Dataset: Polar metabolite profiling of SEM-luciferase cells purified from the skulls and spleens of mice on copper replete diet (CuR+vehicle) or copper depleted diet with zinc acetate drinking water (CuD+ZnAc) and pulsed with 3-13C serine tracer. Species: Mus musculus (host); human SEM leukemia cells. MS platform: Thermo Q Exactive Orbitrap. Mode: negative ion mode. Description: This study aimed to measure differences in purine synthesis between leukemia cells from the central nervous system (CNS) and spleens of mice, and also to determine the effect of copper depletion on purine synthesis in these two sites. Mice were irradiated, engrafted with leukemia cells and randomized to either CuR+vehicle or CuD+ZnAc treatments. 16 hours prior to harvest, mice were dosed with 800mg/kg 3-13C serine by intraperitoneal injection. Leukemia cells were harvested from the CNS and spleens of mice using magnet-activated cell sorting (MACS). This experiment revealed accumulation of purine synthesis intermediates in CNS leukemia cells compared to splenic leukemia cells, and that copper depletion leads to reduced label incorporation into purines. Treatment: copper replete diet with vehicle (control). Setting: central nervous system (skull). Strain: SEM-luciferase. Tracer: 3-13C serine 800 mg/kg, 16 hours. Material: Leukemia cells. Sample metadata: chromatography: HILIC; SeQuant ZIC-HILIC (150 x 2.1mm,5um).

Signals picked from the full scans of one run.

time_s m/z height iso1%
263 123.995 6.2e6 -
263 124.987 4.4e6 -
264 155.001 4.0e7 -
265 226.010 5.1e6 -
266 257.869 5.4e6 -
266 258.004 4.3e6 -
268 812.925 1.4e7 -
268 106.996 1.3e7 -
268 272.003 9.8e6 -
268 153.993 6.7e6 -
268 208.974 5.4e6 -
268 174.984 5.0e6 -
269 228.013 3.2e7 -
269 228.951 6.3e6 -
269 126.986 5.4e6 -
269 123.009 3.9e6 -
270 269.040 9.8e6 -
271 110.991 1.0e8 -
271 130.088 1.1e7 -
271 164.989 8.1e6 -
271 129.020 8.0e6 -
271 148.994 6.9e6 -
271 813.927 4.8e6 -
271 814.923 4.0e6 -
272 184.961 1.1e7 -
272 181.992 5.6e6 -
272 229.016 4.7e6 -
273 178.992 2.3e7 -
273 154.963 9.3e6 -
273 257.960 4.3e6 -
275 428.933 4.6e6 -
276 89.025 1.7e7 -
277 426.938 3.3e7 -
280 137.105 5.8e6 -
284 416.948 8.7e6 22
284 147.030 7.5e6 -
284 123.999 5.7e6 -
284 427.941 5.3e6 -
292 89.025 1.6e7 -
294 203.083 5.3e6 -
296 87.885 8.7e6 -
300 110.991 4.6e7 -
300 87.885 1.0e7 -
300 257.996 9.8e6 -
301 151.981 4.0e6 -
303 139.990 1.3e7 -
309 87.885 1.0e7 -
317 177.041 7.4e6 -
318 129.020 1.7e7 -
323 112.988 7.7e6 -
323 128.036 7.5e6 -
325 129.020 3.3e7 -
325 99.009 8.8e6 -
325 145.015 5.9e6 -
327 586.994 8.0e6 -
329 233.031 1.9e7 10
329 111.009 1.2e7 7
329 347.027 4.0e6 14
330 129.020 4.1e7 -
330 99.009 1.2e7 6
330 758.972 1.0e7 -
331 173.010 3.3e7 -
331 142.999 2.4e7 6
331 112.988 1.3e7 -
331 85.030 5.0e6 7
332 145.015 7.2e6 -
336 409.044 5.7e6 -
349 142.999 1.1e7 -
351 362.994 3.3e7 16
351 122.086 3.9e6 -
352 275.014 2.5e7 11
352 116.072 2.1e7 -
352 555.023 4.6e6 25
356 128.036 1.0e7 -
356 323.063 7.4e6 14
356 254.016 4.0e6 8
357 142.999 9.2e6 -
359 365.037 4.2e6 13
362 114.056 2.6e7 6
364 364.992 1.5e8 16
364 101.025 7.9e6 5
366 173.010 3.8e7 7
366 274.001 2.6e7 12
366 391.034 1.2e7 -
366 75.009 9.1e6 -
366 321.002 7.3e6 27
366 230.011 7.2e6 10
366 123.999 6.7e6 6
366 146.046 6.7e6 14
366 119.035 4.9e6 7
367 114.056 2.5e7 -
367 383.048 7.0e6 15
367 152.996 4.6e6 -
368 333.020 1.2e7 15
368 461.076 7.8e6 18
368 289.030 6.5e6 13
368 115.004 5.1e6 -
368 138.002 4.4e6 -
369 191.020 4.8e7 7
369 129.020 4.7e7 6
369 181.992 8.5e6 -
369 303.037 8.2e6 -
369 138.986 7.7e6 -
369 242.029 6.6e6 14
372 305.033 5.9e6 12
374 94.981 6.9e6 -
375 105.020 4.8e7 3
375 219.032 5.8e6 9
376 261.062 1.4e8 11
376 171.030 2.7e7 7
376 180.067 2.2e7 11
376 375.075 4.1e6 16
377 190.094 8.4e6 -
382 323.063 1.1e7 -
383 111.009 8.0e6 -
383 138.986 7.8e6 -
384 259.047 6.2e6 9
389 153.997 3.2e7 -
393 190.036 2.2e7 7
393 130.015 1.7e7 -
397 135.030 1.5e7 -
398 325.185 1.3e7 18
398 311.170 1.2e7 18
398 339.201 6.8e6 21
398 255.234 5.1e6 -
400 167.021 9.3e6 9
400 138.986 5.5e6 -
404 167.021 1.1e7 8
405 94.981 1.2e7 -
406 363.039 7.9e6 11
406 106.996 5.2e6 -
409 195.052 1.1e7 -
412 163.025 1.2e8 -
413 337.059 9.7e6 11
414 307.049 5.7e7 10
414 165.041 4.3e7 6
414 245.044 3.6e7 7
414 173.010 3.5e7 7
414 306.052 1.4e7 -
414 316.992 1.2e7 11
414 309.064 1.2e7 13
414 106.996 5.7e6 -
414 211.002 5.2e6 -
414 355.053 4.7e6 15
414 339.075 4.4e6 13
414 154.999 4.3e6 -
415 103.004 2.9e7 3
415 278.057 1.3e7 -
415 320.999 6.9e6 -
415 164.029 6.7e6 5
416 335.044 4.2e7 11
417 135.030 2.2e8 4
419 279.054 5.4e7 9
420 111.009 5.0e6 -
423 334.048 1.0e7 -
425 181.072 4.4e6 9
429 142.999 6.4e6 -
429 115.004 5.9e6 -
429 96.970 5.4e6 -
430 289.996 1.1e7 -
432 154.015 6.0e6 10
438 309.047 8.8e6 11
438 99.009 4.8e6 -
439 103.004 1.1e7 -
439 281.052 5.6e6 16
439 289.038 5.2e6 10
439 319.049 4.7e6 10
439 339.058 3.8e6 16
440 96.970 1.1e7 -
442 142.999 2.2e7 -
442 129.020 1.8e7 -
442 337.042 5.9e6 14
442 92.928 5.2e6 -
442 226.013 4.6e6 -
445 71.014 4.5e6 -
446 115.004 5.0e7 -
446 321.049 4.7e6 -
446 145.061 4.0e6 -
447 129.020 1.7e7 -
447 145.007 6.3e6 -
451 180.991 2.7e7 -
452 145.015 1.9e9 6
452 291.037 1.6e7 13
452 214.997 6.9e6 -
453 182.988 9.1e6 6
453 161.010 4.6e6 -
454 255.048 1.0e7 14
454 182.010 4.4e6 -
455 146.018 1.1e8 19
455 115.004 6.3e7 -
455 145.009 1.5e7 -
455 87.009 1.3e7 5
455 118.051 1.3e7 8
455 233.078 6.4e6 9
455 71.014 5.3e6 -
455 215.068 4.6e6 -
459 278.999 4.1e6 -
460 142.999 4.2e7 6
460 129.020 2.7e7 7
460 87.009 1.4e7 -
460 99.009 7.0e6 7
460 231.052 6.4e6 9
461 175.025 1.2e9 -
461 226.997 9.4e7 7
461 208.986 2.4e7 7
461 118.051 2.3e7 -
461 154.063 1.0e7 7
461 163.074 3.9e6 -
462 211.002 5.9e6 -
462 323.063 5.7e6 15
463 292.073 2.0e7 10
463 195.052 1.9e7 7
464 242.081 1.6e7 9
464 311.063 4.6e6 10
466 165.041 2.1e8 6
466 128.036 1.0e7 -
467 339.075 2.6e7 12
467 96.970 1.8e7 -
467 338.079 7.3e6 -
467 98.967 6.4e6 -
467 365.055 5.5e6 15
468 88.041 8.8e6 7
469 94.981 4.7e6 -
470 171.007 4.0e6 -
471 331.073 7.8e7 14
471 349.060 8.8e6 14
471 255.993 8.6e6 11
471 272.090 7.0e6 -
471 334.077 5.1e6 -
473 168.013 2.5e7 14
475 94.981 9.4e6 -
475 265.057 4.9e6 10
476 88.041 1.4e7 -
476 257.982 9.0e6 15
477 87.009 6.2e6 -
479 94.981 1.0e7 -
481 346.057 3.9e7 18
482 245.031 8.6e6 10
483 375.039 1.1e7 14
483 145.062 1.0e7 -
484 191.020 4.7e7 7
484 367.053 3.7e7 15
484 522.089 1.0e7 27
484 471.072 5.8e6 31
485 175.025 5.7e9 -
485 87.009 1.8e7 -
485 119.035 4.4e6 -
485 838.141 4.3e6 44
486 456.088 6.5e6 -
487 124.008 2.5e8 3
487 115.004 1.6e8 -
487 271.005 9.3e6 -
487 174.960 5.2e6 -
489 300.040 1.0e8 -
489 249.022 1.5e7 -
489 322.023 1.2e7 11
490 142.999 9.8e6 -
491 499.053 4.2e6 -
492 174.018 3.2e7 -
492 175.008 1.2e7 -
492 302.036 4.7e6 -
493 174.962 2.0e7 -
493 175.086 1.7e7 -
493 301.044 8.6e6 23
493 175.005 7.2e6 -
493 174.998 7.0e6 -
493 211.002 6.8e6 -
494 71.014 6.9e6 -
498 175.025 9.8e9 7
498 115.004 2.1e8 5
500 351.058 3.2e8 14
500 178.032 1.0e7 -
500 71.014 9.1e6 -
501 174.963 2.0e7 -
502 175.037 1.5e7 -
503 87.009 3.4e7 4
503 175.015 2.9e7 -
505 177.029 1.2e8 -
505 175.033 6.7e7 -
505 175.032 4.2e7 -
505 175.013 1.6e7 -
505 175.042 1.0e7 -
505 99.009 8.0e6 -
506 175.088 1.9e7 -
506 113.025 1.5e7 -
506 174.965 1.3e7 -
507 373.040 4.0e7 -
507 175.047 4.8e6 -
507 175.001 4.5e6 -
508 360.047 5.5e6 -
509 175.019 7.3e7 -
509 153.997 3.0e7 -
509 127.004 1.9e7 -
513 175.034 4.5e7 -
513 153.997 4.3e7 -
513 359.044 3.9e7 -
513 175.039 9.7e6 -
513 374.043 7.2e6 -
513 157.015 4.5e6 -
515 358.048 9.6e6 -
516 112.988 8.4e6 -
517 102.056 2.7e7 -
517 665.121 1.0e7 38
517 406.010 8.6e6 20
517 505.064 5.9e6 22
517 681.100 5.4e6 45
518 489.086 1.7e7 32
518 138.020 1.4e7 -
518 315.058 4.6e6 -
518 229.977 3.9e6 -
519 129.020 3.6e7 -
519 385.064 7.2e6 -
521 146.046 4.8e8 0
521 156.023 1.7e8 15
521 128.036 6.4e7 6
521 164.012 3.1e7 14
521 102.056 2.9e7 5
521 147.050 2.7e7 13
521 157.022 2.4e7 11
521 534.124 1.0e7 23
521 277.057 9.4e6 14
521 573.033 7.0e6 19
521 182.010 6.6e6 -
521 476.085 6.0e6 22
521 74.025 5.3e6 -
521 511.068 4.3e6 -
522 313.054 2.5e8 17
522 367.053 4.5e7 13
522 291.084 1.9e7 11
522 329.031 1.6e7 11
522 138.020 1.6e7 -
522 627.117 1.3e7 47
522 460.107 1.0e7 29
522 309.020 7.5e6 -
523 154.999 1.8e7 -
523 375.039 1.4e7 15
523 94.981 9.3e6 -
523 397.000 6.4e6 -
523 672.154 4.6e6 34
524 344.061 5.2e6 19
524 390.082 4.6e6 -
525 496.120 5.1e6 28
526 94.981 1.1e7 -
526 101.025 9.5e6 -
527 214.049 2.2e7 8
531 127.004 1.0e7 -
531 96.970 9.4e6 -
531 182.059 8.7e6 9
531 244.060 6.7e6 -
532 160.062 6.2e6 8
533 132.031 6.4e7 4
533 174.041 5.3e6 10
533 137.041 3.9e6 -
534 131.083 1.6e7 8
537 106.996 1.4e7 -
537 174.089 1.2e7 7
537 135.030 1.0e7 -
537 300.050 3.9e6 12
538 123.999 8.8e6 -
538 343.996 7.3e6 12
538 155.993 7.3e6 8
539 503.056 1.4e8 22
539 304.062 9.8e7 11
539 435.080 1.4e7 18
539 506.060 1.1e7 18
540 75.009 9.8e6 -
541 153.997 1.5e8 -
541 426.956 8.7e6 15
541 307.066 6.6e6 7
541 251.024 6.4e6 23
542 347.040 4.7e6 11
546 171.007 4.3e7 3
546 356.994 8.7e6 12
546 175.995 8.6e6 -
547 352.998 2.5e7 10
547 75.009 1.2e7 3
547 176.994 5.0e6 17
547 363.035 4.1e6 -
548 94.981 1.2e7 -
550 106.996 1.2e7 -
553 429.060 5.1e6 14
554 146.046 6.6e6 -
554 348.002 5.2e6 -
555 101.025 1.0e7 -
556 117.020 9.0e6 -
556 337.057 9.0e6 13
557 323.030 1.5e7 11
560 277.944 2.0e7 9
561 426.024 6.6e7 19
562 165.041 1.4e7 -
562 192.024 1.0e7 23
562 85.030 7.3e6 6
562 130.023 6.6e6 4
563 117.020 1.5e7 5
563 346.057 7.9e6 20
564 94.981 1.2e7 -
564 99.009 1.2e7 -
564 419.070 7.3e6 -
565 191.020 1.5e8 -
565 147.030 1.4e8 6
